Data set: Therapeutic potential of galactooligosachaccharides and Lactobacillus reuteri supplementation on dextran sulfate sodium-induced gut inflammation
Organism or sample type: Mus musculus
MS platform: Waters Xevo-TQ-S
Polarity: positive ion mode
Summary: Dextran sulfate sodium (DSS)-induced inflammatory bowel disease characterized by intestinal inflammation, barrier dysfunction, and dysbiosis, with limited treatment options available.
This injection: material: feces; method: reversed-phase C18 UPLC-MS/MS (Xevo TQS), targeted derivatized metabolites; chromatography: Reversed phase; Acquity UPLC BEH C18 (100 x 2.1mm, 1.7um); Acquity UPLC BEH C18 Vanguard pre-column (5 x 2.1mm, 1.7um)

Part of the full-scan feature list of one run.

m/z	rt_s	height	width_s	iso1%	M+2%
383.200	224	1.9e4	3	-	-
376.970	226	2.0e4	4	-	-
131.900	228	8.0e3	2	-	-
287.100	228	1.5e4	3	-	-
383.200	230	2.1e4	5	-	-
175.190	231	3.0e4	2	-	-
318.100	232	9.0e4	4	-	-
131.900	232	7.5e3	3	-	-
397.200	233	5.7e4	5	-	-
403.100	233	1.9e4	3	-	-
174.900	234	3.9e4	8	-	-
306.100	234	1.0e5	6	-	-
265.020	234	1.9e4	2	-	-
356.100	234	1.9e4	4	-	-
318.100	236	3.7e4	3	-	-
383.200	238	1.9e4	1	-	-
353.200	238	3.8e4	3	-	-
376.970	238	3.8e3	2	-	-
317.100	239	9.8e3	3	-	-
287.100	239	7.8e4	3	-	-
403.100	239	1.1e4	2	-	-
131.900	239	8.5e3	3	-	-
265.020	240	2.9e4	1	-	-
383.200	240	1.3e4	2	-	-
353.200	242	1.8e4	3	-	-
356.100	244	9.8e3	2	-	-
376.970	244	7.2e3	4	-	-
356.100	247	3.7e4	4	-	-
317.100	248	1.7e4	7	-	-
131.900	248	1.1e4	1	-	-
265.010	248	5.9e4	2	-	-
397.200	249	1.9e4	3	-	-
175.190	249	1.1e4	2	-	-
376.970	249	3.8e3	1	-	-
317.100	251	1.2e4	1	-	-
287.100	253	1.9e4	1	-	-
265.010	255	6.1e4	3	-	-
